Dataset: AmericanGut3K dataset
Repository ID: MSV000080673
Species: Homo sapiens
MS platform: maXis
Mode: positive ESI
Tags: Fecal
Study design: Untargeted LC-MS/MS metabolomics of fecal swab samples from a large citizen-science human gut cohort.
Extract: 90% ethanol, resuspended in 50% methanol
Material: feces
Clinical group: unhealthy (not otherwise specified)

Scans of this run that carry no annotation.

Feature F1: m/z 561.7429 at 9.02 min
75.0430 0.018; 81.0295 0.018; 87.0421 0.028; 90.9751 0.028; 119.0895 0.018; 156.0471 0.022; 171.2153 0.022; 175.1356 0.025; 198.1812 0.022; 215.1410 0.039; 233.1731 0.022; 234.2084 0.019; 244.1686 0.026; 281.2966 0.165; 282.2783 1.000; 283.2845 0.066; 289.2176 0.018; 299.3079 0.177; 309.3259 0.106; 310.3105 0.913; 311.3141 0.023; 327.3394 0.163; 447.3919 0.022; 524.3742 0.025; 527.0753 0.019; 551.4085 0.028; 559.3799 0.159; 559.5168 0.027

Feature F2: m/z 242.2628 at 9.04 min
85.1026 1.000; 109.0972 0.258; 177.1612 0.150; 226.0475 0.133

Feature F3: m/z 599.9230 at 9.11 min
87.0428 1.000; 156.1478 0.226; 183.1681 0.163; 191.9024 0.379; 213.0155 0.179; 227.2052 0.668; 228.1715 0.205; 228.1891 0.184; 243.1667 0.174; 255.2306 0.500; 256.2363 0.179; 257.1387 0.163; 280.0079 0.168; 283.2608 0.211; 289.0110 0.168; 291.2162 0.305; 306.2169 0.179; 317.1968 0.158; 323.2560 0.163; 327.2018 0.326; 345.2266 0.168; 433.3025 0.168; 451.2478 0.158; 591.4055 0.163; 595.4449 0.216; 596.3840 0.216; 597.9525 0.200; 599.9201 0.400

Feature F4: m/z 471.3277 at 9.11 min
97.1000 0.059; 153.0038 0.064; 176.0630 0.044; 251.0468 0.054; 272.9821 0.064; 330.1726 0.067; 345.2888 0.054; 378.8934 0.051; 454.1950 0.057; 468.4948 0.090; 469.3239 0.123; 469.3655 0.098; 469.4096 0.095; 471.3287 1.000

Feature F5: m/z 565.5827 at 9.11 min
169.1008 0.010; 281.2469 0.011; 281.2917 0.138; 282.2793 1.000; 283.2830 0.160; 284.2817 0.013; 299.3055 0.217; 300.3123 0.037; 309.2751 0.011; 309.3273 0.121; 310.3102 0.875; 311.3149 0.236; 312.3209 0.024; 327.3351 0.122; 328.3381 0.032; 495.3324 0.012; 547.5562 0.028; 562.3275 0.017; 563.3400 0.013; 563.3699 0.027

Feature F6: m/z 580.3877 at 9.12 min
87.0424 0.135; 99.0836 0.107; 117.0908 0.211; 133.0851 0.137; 211.1823 0.079; 227.2011 0.239; 228.1964 0.102; 233.1664 0.135; 242.1001 0.076; 244.1660 0.094; 251.1891 0.092; 255.2135 0.120; 255.2384 0.092; 256.2316 0.153; 261.0972 0.097; 283.2679 0.092; 296.2595 0.086; 310.3098 0.112; 311.2965 0.168; 328.2984 0.076; 334.1983 0.092; 340.2985 0.107; 371.7641 0.104; 519.3322 0.086; 563.5074 0.109; 577.9114 0.127; 578.3970 0.226; 580.3882 1.000

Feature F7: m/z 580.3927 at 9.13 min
81.0307 0.129; 87.0435 0.062; 99.0800 0.083; 117.0905 0.142; 124.1143 0.043; 175.1306 0.092; 184.1702 0.047; 186.1178 0.072; 215.1375 0.055; 216.1541 0.057; 227.1984 0.149; 228.1987 0.058; 244.1634 0.050; 247.1633 0.046; 255.2326 0.093; 282.2775 0.081; 283.2744 0.100; 286.8738 0.063; 295.2799 0.048; 296.2596 0.071; 341.3263 0.061; 467.3240 0.055; 559.8810 0.050; 577.9155 0.116; 578.3703 0.052; 578.4120 0.064; 578.5800 0.052; 580.3876 1.000

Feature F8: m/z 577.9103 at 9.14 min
87.0436 0.287; 117.0936 0.354; 149.1093 0.174; 175.1319 0.399; 177.1141 0.163; 186.1208 0.337; 226.9860 0.169; 227.1248 0.146; 227.1988 1.000; 228.1848 0.219; 233.1659 0.208; 255.2266 0.416; 255.9949 0.157; 296.2478 0.264; 302.2125 0.219; 324.3095 0.163; 329.0881 0.163; 331.2156 0.174; 337.2265 0.174; 401.0685 0.163; 411.1737 0.214; 427.3565 0.169; 447.3156 0.152; 575.3675 0.865; 575.4100 0.483; 576.3816 0.247; 576.3959 0.416; 577.9083 0.208

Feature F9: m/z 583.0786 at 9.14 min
117.0899 0.065; 120.0793 0.073; 157.0867 0.062; 173.1574 0.060; 175.1546 0.064; 183.2012 0.056; 247.8277 0.071; 250.2288 0.062; 252.2619 0.062; 269.8675 0.062; 272.0852 0.056; 273.1875 0.071; 283.2610 0.071; 291.2099 0.065; 311.2983 0.100; 327.3373 0.069; 328.3431 0.058; 340.3199 0.054; 371.1487 0.060; 447.2893 0.054; 563.5367 0.087; 571.2621 0.069; 579.5394 0.062; 580.2554 0.096; 580.3861 0.848; 580.6451 0.087; 580.8883 1.000; 581.3834 0.276

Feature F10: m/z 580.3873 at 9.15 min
81.0317 0.077; 117.0902 0.099; 119.0971 0.077; 175.1423 0.090; 186.1200 0.084; 215.1367 0.067; 228.1940 0.067; 255.2341 0.140; 256.2362 0.120; 258.1653 0.073; 273.1870 0.108; 283.2579 0.103; 295.2738 0.112; 296.2689 0.161; 309.1996 0.099; 310.3070 0.090; 323.3036 0.069; 355.0572 0.060; 371.2262 0.073; 414.0294 0.060; 501.0852 0.067; 577.9035 0.105; 578.4126 0.108; 578.7680 0.073; 580.3924 1.000

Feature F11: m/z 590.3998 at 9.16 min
87.0452 0.047; 99.0696 0.055; 101.0967 0.054; 109.1044 0.047; 116.0643 0.055; 117.0897 0.093; 157.1026 0.044; 175.1362 0.092; 192.9010 0.042; 201.1375 0.042; 247.8298 0.060; 310.3098 0.243; 327.3428 0.069; 335.2437 0.050; 340.3461 0.044; 342.2235 0.049; 458.8039 0.055; 510.9669 0.050; 587.3107 0.043; 587.3702 0.067; 587.4092 0.229; 587.5474 1.000; 587.6147 0.055; 587.7189 0.067; 588.4091 0.136; 588.5493 0.395; 588.8875 0.057; 590.4067 0.233

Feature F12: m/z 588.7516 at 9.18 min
88.0471 0.500; 101.0946 1.000; 115.0750 0.465; 146.1165 0.638; 152.0806 0.448; 157.1033 0.569; 175.1306 0.604; 215.0806 0.483; 303.2038 0.586; 305.8680 0.586; 331.2151 0.845; 352.2524 0.638; 367.7109 0.448; 389.1740 0.724; 401.1439 0.517; 418.9840 0.465; 429.2655 0.552; 445.2797 0.517; 447.2955 0.638; 505.2860 0.500; 558.0392 0.604; 583.0519 0.483; 586.0651 0.827; 586.3597 0.776

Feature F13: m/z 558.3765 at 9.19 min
83.0851 0.091; 87.0426 0.272; 124.0881 0.518; 133.0874 0.109; 163.0364 0.105; 187.0187 0.083; 190.9018 0.138; 203.1280 0.116; 211.1417 0.091; 251.0387 0.091; 255.2323 0.141; 256.2286 0.098; 286.0042 0.109; 300.2542 0.083; 302.2365 0.134; 350.8313 0.109; 355.0673 0.127; 435.2273 0.091; 458.2762 0.091; 473.2703 0.138; 504.2765 0.094; 520.4019 0.094; 537.4890 0.091; 539.2841 0.109; 555.4364 0.109; 556.3703 0.812; 556.4279 0.275; 558.3807 1.000

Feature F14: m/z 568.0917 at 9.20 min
108.0853 0.020; 114.9185 0.018; 115.0697 0.020; 117.0897 0.037; 118.0900 0.024; 119.0858 0.018; 175.1294 0.052; 201.7980 0.018; 204.1572 0.018; 227.2057 0.026; 281.2921 0.149; 282.2785 0.886; 283.2788 0.243; 284.2801 0.033; 299.3076 0.181; 300.3069 0.039; 309.3260 0.127; 310.2352 0.019; 310.3104 1.000; 311.3139 0.245; 312.3203 0.043; 327.3378 0.111; 328.3441 0.067; 548.4825 0.032; 565.3367 0.041; 565.5676 0.669; 566.5142 0.034; 566.5662 0.338

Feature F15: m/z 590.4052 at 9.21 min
117.0898 0.135; 175.1322 0.102; 186.0997 0.072; 186.1152 0.063; 215.1453 0.061; 233.1683 0.068; 244.1567 0.066; 267.1815 0.053; 273.1842 0.078; 293.1972 0.055; 309.3301 0.063; 310.3059 0.093; 313.1949 0.068; 324.3255 0.053; 349.2485 0.076; 365.2881 0.053; 426.2749 0.068; 467.8115 0.053; 525.3287 0.066; 533.6279 0.059; 549.9249 0.085; 563.3643 0.066; 583.4080 0.080; 587.4094 0.163; 587.5476 1.000; 588.4077 0.137; 588.5583 0.345; 588.8909 0.072

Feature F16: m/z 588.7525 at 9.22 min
87.0454 0.635; 117.0893 0.794; 175.1294 0.715; 177.1166 0.413; 178.0507 0.381; 186.1297 0.508; 189.1098 0.397; 202.1157 0.397; 204.1524 0.556; 215.1419 0.524; 244.1505 0.397; 263.1429 0.508; 267.1649 0.635; 302.2184 0.508; 310.3054 0.492; 331.2085 1.000; 353.1563 0.445; 371.2429 0.746; 437.1772 0.397; 471.5156 0.572; 525.3531 0.476; 566.3971 0.460; 570.8788 0.413; 585.4575 0.445; 585.5931 0.619; 586.0438 0.445; 586.4296 0.460

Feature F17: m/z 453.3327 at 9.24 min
85.0990 0.077; 98.9829 0.234; 121.0969 0.050; 157.1185 0.139; 181.9465 0.090; 187.0366 0.600; 190.8924 0.072; 191.9008 0.060; 209.8997 0.042; 215.1654 0.047; 284.8109 0.050; 308.8044 0.060; 364.3183 0.057; 368.9500 0.060; 382.2818 0.057; 411.2602 0.067; 434.3467 0.077; 437.3347 0.057; 450.3946 0.042; 453.3373 1.000

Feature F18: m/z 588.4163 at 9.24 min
87.0418 0.444; 95.0810 0.389; 112.0354 0.389; 115.0737 0.375; 117.0931 0.764; 133.0866 0.528; 142.0786 0.361; 150.0580 0.375; 157.0957 0.416; 175.1319 1.000; 176.0630 0.416; 255.2408 0.444; 285.1805 0.403; 325.0937 0.389; 331.2426 0.375; 348.2329 0.375; 352.2500 0.416; 360.7468 0.541; 372.3297 0.472; 437.2445 0.389; 467.2629 0.444; 558.0215 0.416; 585.4005 0.986; 585.4755 0.528; 586.2904 0.389; 586.4169 0.792; 586.5675 0.403; 588.4138 0.514

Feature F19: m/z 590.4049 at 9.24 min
81.0283 0.070; 112.0380 0.080; 115.0770 0.085; 145.0868 0.062; 175.1306 0.152; 199.1667 0.065; 233.1729 0.080; 235.1628 0.075; 273.6958 0.080; 305.8778 0.092; 309.2989 0.067; 310.3153 0.224; 327.3327 0.124; 348.2490 0.099; 366.3805 0.090; 445.2856 0.062; 505.3456 0.065; 543.3422 0.080; 544.1995 0.067; 582.7366 0.090; 587.3137 0.072; 587.4143 0.199; 587.4960 0.082; 587.5567 1.000; 588.4111 0.124; 588.5507 0.530; 588.8775 0.090; 590.4081 0.498

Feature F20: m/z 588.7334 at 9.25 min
109.1022 0.268; 117.0923 0.429; 137.1344 0.357; 159.0560 0.250; 186.1226 1.000; 195.1132 0.312; 204.9729 0.304; 219.2084 0.268; 233.1811 0.420; 233.2267 0.268; 244.1242 0.268; 247.8285 0.304; 254.2108 0.223; 273.1860 0.437; 282.2048 0.402; 283.6891 0.330; 300.0938 0.232; 302.2189 0.420; 366.3672 0.411; 371.2362 0.268; 433.2077 0.304; 542.3259 0.223; 565.8915 0.304; 572.4332 0.268; 583.0759 0.250; 584.4323 0.295; 586.0532 0.232; 586.3943 0.598

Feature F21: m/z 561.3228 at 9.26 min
117.0520 0.064; 117.0904 0.067; 121.0995 0.074; 124.0878 0.205; 125.0902 0.055; 163.0374 0.062; 175.1310 0.062; 190.8873 0.067; 231.0638 0.072; 263.2443 0.103; 269.3111 0.105; 282.2800 0.995; 299.0560 0.076; 299.3002 0.231; 309.2814 0.095; 309.3262 0.172; 310.3124 1.000; 327.3392 0.084; 334.8461 0.064; 359.2845 0.072; 411.2751 0.086; 513.3459 0.062; 515.3136 0.148; 558.0684 0.057; 558.3473 0.081; 559.3829 0.952; 559.5176 0.282; 561.3244 0.957

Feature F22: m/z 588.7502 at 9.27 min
97.0986 0.347; 117.0899 0.840; 119.0904 0.360; 149.0900 0.693; 150.0488 0.333; 197.1161 0.307; 206.1375 0.453; 215.1442 0.493; 235.1562 0.293; 243.1598 0.387; 270.3106 0.480; 285.1273 0.347; 302.2127 0.693; 310.3123 0.520; 342.2157 0.347; 360.2450 0.507; 364.2364 0.440; 387.2425 0.307; 391.0976 0.693; 450.4748 0.427; 466.2366 0.307; 475.1796 0.347; 525.3538 0.520; 531.3978 0.467; 532.2565 0.320; 585.4069 0.667; 585.8828 1.000; 586.3992 0.533

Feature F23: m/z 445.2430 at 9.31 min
99.0800 0.107; 163.0893 0.070; 163.1470 0.077; 190.1264 0.103; 215.1437 0.103; 227.0588 0.127; 277.1241 0.080; 341.1938 0.140; 358.0668 0.073; 361.0284 0.053; 361.2677 0.097; 389.2604 0.060; 399.2520 0.087; 399.3667 0.073; 401.2339 0.077; 402.3561 0.053; 407.1685 0.053; 425.3119 0.057; 442.2883 0.087; 442.3322 0.057; 443.2961 0.440; 443.3297 1.000; 445.2438 0.843

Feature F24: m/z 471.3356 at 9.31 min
87.0428 0.051; 89.0600 0.051; 143.0581 0.046; 162.9056 0.057; 188.9047 0.069; 193.0520 0.046; 282.9527 0.053; 284.8080 0.126; 307.1067 0.041; 399.2812 0.057; 407.0011 0.037; 423.3399 0.037; 469.3140 0.053; 469.3387 0.051; 469.4443 0.039; 471.3300 1.000

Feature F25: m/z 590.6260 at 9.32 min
80.9483 0.124; 98.9830 0.090; 112.0336 0.082; 117.0900 0.127; 157.0970 0.118; 197.0753 0.076; 226.0444 0.062; 233.1725 0.132; 270.3253 0.138; 271.3228 0.070; 273.1911 0.110; 277.1349 0.090; 283.8593 0.090; 310.2483 0.062; 310.3084 0.330; 331.7317 0.099; 334.2409 0.076; 349.2577 0.096; 362.7594 0.062; 430.2745 0.073; 476.4335 0.062; 487.3494 0.101; 553.3661 0.118; 587.5529 0.741; 588.3926 0.146; 588.5499 0.704; 588.8939 0.166; 590.6259 1.000

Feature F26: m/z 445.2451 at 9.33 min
111.1173 0.043; 137.0599 0.059; 139.0767 0.041; 161.1352 0.046; 165.0687 0.058; 165.0869 0.059; 168.0874 0.058; 176.1364 0.059; 189.0939 0.041; 199.9264 0.056; 207.2085 0.043; 224.0517 0.063; 240.2637 0.037; 247.2041 0.041; 282.2790 0.043; 317.0189 0.043; 333.0687 0.043; 333.7071 0.072; 341.1990 0.032; 350.3438 0.052; 399.2363 0.180; 400.2429 0.037; 428.4219 0.037; 443.2527 0.072; 443.3317 0.647; 443.4464 0.030; 445.2392 1.000

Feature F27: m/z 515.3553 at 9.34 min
81.0273 0.071; 93.0667 0.062; 163.9085 0.062; 182.0816 0.071; 190.0572 0.064; 190.9035 0.161; 208.9184 0.086; 268.8530 0.038; 270.2742 0.043; 274.8238 0.038; 288.8422 0.057; 290.8264 0.057; 293.2816 0.040; 308.7941 0.059; 308.8431 0.052; 344.7621 0.069; 348.1355 0.059; 375.1576 0.050; 453.6952 0.078; 480.3841 0.050; 494.4714 0.043; 512.3819 0.045; 512.4105 0.064; 513.0173 0.050; 513.3594 0.093; 515.3546 1.000

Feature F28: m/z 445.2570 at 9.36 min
119.0835 0.149; 203.1388 0.149; 205.2029 0.183; 214.9370 0.172; 377.0124 0.131; 399.1952 0.103; 399.2343 0.252; 400.2362 0.109; 401.2675 0.091; 402.2389 0.160; 442.4125 0.103; 443.2597 0.097; 443.3025 0.697; 443.3350 1.000

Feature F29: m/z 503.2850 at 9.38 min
89.0606 0.051; 148.1174 0.086; 156.0062 0.064; 163.9100 0.105; 190.9036 0.102; 205.2020 0.051; 247.2410 0.073; 333.1319 0.064; 335.1706 0.064; 399.2362 0.125; 429.2466 0.054; 444.0023 0.096; 444.3459 0.096; 445.2458 0.067; 457.2838 0.268; 460.2169 0.083; 499.7085 0.051; 501.2788 0.064; 501.3264 0.086; 503.2838 1.000

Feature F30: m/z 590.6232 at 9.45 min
87.0545 0.050; 117.0903 0.184; 135.0948 0.050; 175.1360 0.160; 187.1243 0.071; 192.0409 0.067; 200.1181 0.054; 291.2368 0.054; 309.3254 0.130; 310.3069 0.328; 311.3087 0.058; 312.2504 0.073; 331.2311 0.048; 352.2467 0.054; 366.2780 0.084; 384.7484 0.067; 394.3502 0.048; 424.7426 0.052; 450.4716 0.069; 469.1039 0.078; 556.3107 0.052; 572.4587 0.052; 587.4104 0.140; 587.5471 0.302; 588.4066 0.156; 588.5487 0.222; 588.9047 0.060; 590.6287 1.000

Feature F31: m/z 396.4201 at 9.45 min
144.1388 0.109; 145.1406 0.069; 282.2878 0.049; 307.1207 0.079; 351.3034 0.047; 363.9804 0.064; 379.2757 0.057; 394.2050 0.168; 394.2676 0.052; 396.4223 1.000

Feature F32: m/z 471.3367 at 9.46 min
104.9949 0.084; 118.0871 0.093; 134.0840 0.067; 162.9092 0.069; 164.9240 0.079; 228.2310 0.064; 231.0851 0.067; 251.0464 0.045; 329.1333 0.079; 354.2770 0.095; 381.8095 0.069; 426.9972 0.067; 468.2578 0.062; 469.1828 0.038; 469.3246 0.057; 471.3361 1.000

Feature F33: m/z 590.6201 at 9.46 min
87.0448 0.038; 101.0974 0.037; 108.0843 0.076; 111.1128 0.060; 117.0935 0.046; 164.1591 0.040; 175.1304 0.061; 192.9947 0.037; 199.1785 0.037; 233.1765 0.112; 245.1074 0.041; 262.2037 0.038; 263.1275 0.043; 270.3078 0.079; 282.2832 0.040; 310.3124 0.142; 325.2072 0.044; 327.3379 0.043; 366.3746 0.070; 380.3969 0.050; 422.4343 0.044; 543.3430 0.039; 587.5480 0.208; 588.3165 0.039; 588.3842 0.071; 588.4265 0.046; 588.5477 0.157; 590.6266 1.000

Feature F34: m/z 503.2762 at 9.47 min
224.1425 0.042; 275.1671 0.067; 299.0630 0.047; 337.9964 0.076; 356.3725 0.089; 357.1914 0.049; 357.8353 0.040; 363.0535 0.065; 393.0448 0.062; 399.2397 0.045; 406.3780 0.078; 412.2870 0.040; 436.2068 0.051; 458.2591 0.056; 459.1986 0.071; 460.9872 0.045; 462.9430 0.069; 482.4160 0.040; 485.3278 0.036; 500.3597 0.045; 500.5407 0.047; 501.0358 0.036; 501.3118 0.183; 501.3395 0.283; 501.3889 0.056; 501.5306 0.056; 503.2834 1.000

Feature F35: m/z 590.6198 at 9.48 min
102.0972 0.051; 113.1309 0.046; 118.0959 0.065; 171.1006 0.053; 175.1335 0.126; 184.1075 0.048; 259.8427 0.051; 268.3027 0.051; 270.3135 0.160; 284.8093 0.107; 291.1415 0.059; 309.3293 0.128; 310.3110 0.089; 328.3300 0.048; 338.3404 0.065; 344.6566 0.059; 381.4121 0.057; 419.4367 0.057; 421.2174 0.050; 425.3249 0.051; 520.9538 0.051; 529.3741 0.046; 534.0298 0.050; 587.4676 0.056; 587.5469 0.303; 587.9003 0.054; 588.5557 0.072; 590.6272 1.000

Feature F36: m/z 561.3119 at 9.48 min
80.9474 0.072; 90.9773 0.065; 98.9861 0.070; 124.0704 0.062; 124.0862 0.119; 198.0816 0.099; 198.1310 0.062; 212.0388 0.080; 281.2838 0.099; 282.2722 0.336; 295.2675 0.050; 299.0853 0.075; 309.3185 0.087; 310.2740 0.117; 310.3065 0.244; 327.3434 0.092; 349.2628 0.047; 370.7822 0.067; 411.2733 0.060; 449.8698 0.070; 515.3219 0.209; 516.9653 0.070; 527.3550 0.070; 557.4233 0.075; 558.4213 0.080; 558.5474 0.099; 559.3834 1.000; 559.5276 0.313

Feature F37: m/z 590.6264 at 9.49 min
77.0565 0.037; 97.1027 0.038; 117.0895 0.148; 124.0070 0.038; 165.1282 0.049; 175.1257 0.037; 224.1666 0.046; 244.2623 0.037; 247.8082 0.051; 262.2021 0.043; 270.3086 0.063; 273.1772 0.041; 307.3108 0.042; 309.3260 0.093; 310.3147 0.177; 348.2752 0.065; 366.2138 0.061; 366.2649 0.072; 367.2712 0.041; 374.0016 0.038; 414.3863 0.045; 570.5870 0.049; 587.4241 0.184; 587.5543 0.454; 588.3847 0.102; 588.5538 0.088; 588.8859 0.061; 590.6244 1.000

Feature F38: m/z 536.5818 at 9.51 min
101.0698 0.110; 133.0869 0.075; 159.1226 0.089; 164.1488 0.079; 184.9279 0.099; 217.0719 0.092; 223.1523 0.092; 225.0416 0.082; 250.2518 0.116; 262.2575 0.079; 264.2646 0.103; 281.2943 0.336; 282.2825 1.000; 283.2888 0.086; 285.8352 0.106; 299.3112 0.216; 310.3045 0.123; 327.1976 0.082; 354.8110 0.110; 369.1576 0.130; 404.1635 0.082; 418.1093 0.099; 488.1589 0.113; 533.3527 0.178; 534.1682 0.086; 534.5082 0.161; 534.5576 0.089; 536.5744 0.825

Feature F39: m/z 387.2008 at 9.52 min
168.0592 0.049; 216.9243 0.049; 257.1570 0.049; 269.1055 0.063; 335.1969 0.093; 341.1082 0.063; 341.1953 0.172; 366.1946 0.052; 383.7195 0.076; 385.1900 0.082; 385.2511 0.477; 385.2941 0.120; 387.2004 1.000

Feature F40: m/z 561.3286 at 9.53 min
97.0629 0.059; 124.0857 0.138; 161.0682 0.089; 162.9994 0.077; 190.8998 0.064; 209.0786 0.052; 229.1154 0.079; 253.2759 0.104; 282.2812 0.240; 284.3033 0.106; 292.2443 0.064; 299.3087 0.161; 301.1824 0.077; 310.3071 0.336; 312.0670 0.062; 326.9682 0.096; 327.3412 0.074; 355.3234 0.059; 383.1725 0.057; 385.3470 0.064; 445.2312 0.052; 501.0759 0.086; 501.3430 0.079; 515.3307 0.138; 553.5159 0.062; 559.3798 0.963; 559.5189 0.464; 561.3220 1.000

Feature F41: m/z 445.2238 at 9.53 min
162.0920 0.109; 187.0288 0.061; 203.1160 0.112; 223.0627 0.109; 230.0517 0.061; 274.2126 0.096; 399.2567 0.135; 403.3131 0.068; 442.3250 0.080; 442.3509 0.109; 443.0086 0.061; 443.2505 0.164; 443.3016 1.000; 443.3414 0.591

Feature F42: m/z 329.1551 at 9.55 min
225.1086 0.063; 277.1773 0.063; 283.1570 0.060; 286.3054 0.058; 286.9888 0.055; 311.0618 0.060; 327.2111 0.110; 329.1533 1.000

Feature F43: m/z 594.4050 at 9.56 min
87.0430 0.088; 154.0821 0.090; 159.1057 0.073; 177.1097 0.082; 181.9435 0.076; 195.8045 0.127; 203.1238 0.093; 224.1682 0.085; 244.1800 0.130; 279.1833 0.073; 283.2654 0.130; 291.2121 0.073; 310.3098 0.331; 327.3391 0.102; 348.2552 0.073; 384.7301 0.062; 394.8432 0.062; 409.9680 0.090; 423.4401 0.073; 426.1622 0.062; 590.6151 0.169; 591.3599 0.147; 591.6259 1.000; 591.9234 0.192; 592.4922 0.102; 592.5479 0.073; 592.6348 0.313; 594.4042 0.958

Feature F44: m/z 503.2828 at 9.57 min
183.9296 0.063; 208.9279 0.053; 285.8607 0.081; 288.9413 0.053; 299.1237 0.073; 457.2780 0.119; 458.2878 0.078; 478.3292 0.061; 487.3422 0.046; 488.3516 0.091; 491.2074 0.048; 500.4543 0.043; 500.5142 0.053; 501.3416 0.223; 501.3814 0.109; 501.5032 0.040; 503.2811 1.000

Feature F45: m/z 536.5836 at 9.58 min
90.0505 0.055; 140.0807 0.093; 142.0809 0.062; 178.1035 0.060; 203.0542 0.071; 210.2565 0.071; 273.1459 0.055; 278.0229 0.071; 281.2886 0.084; 282.2323 0.053; 282.2813 1.000; 283.2884 0.228; 299.3057 0.093; 300.2911 0.066; 306.1919 0.051; 327.2048 0.066; 331.0717 0.055; 371.1054 0.091; 373.0302 0.055; 475.2899 0.053; 494.8806 0.055; 498.2926 0.093; 519.5157 0.066; 533.3470 0.062; 533.3856 0.058; 534.2346 0.069; 534.6196 0.069; 536.5781 0.538

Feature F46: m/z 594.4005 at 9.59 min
85.1036 0.093; 89.0588 0.130; 196.9637 0.081; 208.7956 0.081; 256.2252 0.076; 270.3181 0.091; 274.1706 0.074; 295.1695 0.071; 299.0631 0.081; 310.3095 0.531; 311.3015 0.071; 312.3123 0.118; 381.2505 0.081; 504.6754 0.079; 509.7272 0.096; 553.0197 0.079; 576.5942 0.079; 590.5496 0.079; 590.6047 0.108; 591.3646 0.216; 591.6282 1.000; 591.9097 0.071; 592.3806 0.069; 592.5195 0.248; 592.5784 0.115; 592.6071 0.103; 592.6470 0.069; 594.4064 0.659

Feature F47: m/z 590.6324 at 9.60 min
85.0987 0.198; 87.0423 0.229; 135.1022 0.173; 138.0623 0.142; 196.1787 0.132; 199.1265 0.152; 206.0923 0.142; 214.1559 0.274; 225.1816 0.203; 255.2336 0.238; 270.3216 0.173; 271.2992 0.142; 283.2669 0.345; 295.3019 0.142; 310.3159 0.198; 327.3388 0.229; 352.1240 0.157; 451.4584 0.163; 550.9811 0.132; 555.4286 0.254; 575.2459 0.152; 577.1311 0.157; 587.1573 0.173; 587.4196 0.467; 587.5436 1.000; 588.3982 0.457; 588.5497 0.284; 588.8989 0.234

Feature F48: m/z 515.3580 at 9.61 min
77.9467 0.083; 87.0419 0.051; 95.0419 0.062; 117.0885 0.059; 168.9205 0.037; 185.9557 0.066; 190.8977 0.073; 195.0912 0.070; 208.9056 0.040; 283.2585 0.110; 284.7172 0.046; 288.8138 0.046; 290.8362 0.086; 319.7923 0.044; 348.9753 0.051; 447.2918 0.037; 467.2532 0.062; 471.7912 0.055; 494.4994 0.035; 495.1778 0.057; 496.3559 0.042; 512.3728 0.059; 513.3136 0.051; 513.3857 0.055; 513.4267 0.073; 515.3549 1.000

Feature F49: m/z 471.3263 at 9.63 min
80.9455 0.083; 109.0998 0.052; 175.1477 0.047; 208.9099 0.083; 209.0704 0.047; 212.2364 0.043; 267.1545 0.054; 381.3018 0.063; 398.3893 0.047; 423.3604 0.052; 424.2500 0.072; 425.3222 0.056; 442.3427 0.036; 461.3944 0.090; 469.0650 0.076; 469.3102 0.072; 471.3329 1.000

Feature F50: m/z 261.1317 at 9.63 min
90.9746 0.084; 133.0656 0.117; 228.8877 0.068; 244.1430 0.052; 261.1298 1.000

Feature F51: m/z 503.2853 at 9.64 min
149.0408 0.054; 159.0775 0.065; 167.9259 0.070; 220.1307 0.061; 276.1266 0.044; 301.0753 0.075; 321.2762 0.049; 357.1816 0.042; 399.2311 0.047; 446.9867 0.086; 457.2900 0.047; 484.3366 0.037; 485.3845 0.054; 497.7700 0.056; 500.3775 0.161; 501.3106 0.105; 501.3495 0.121; 503.2793 1.000
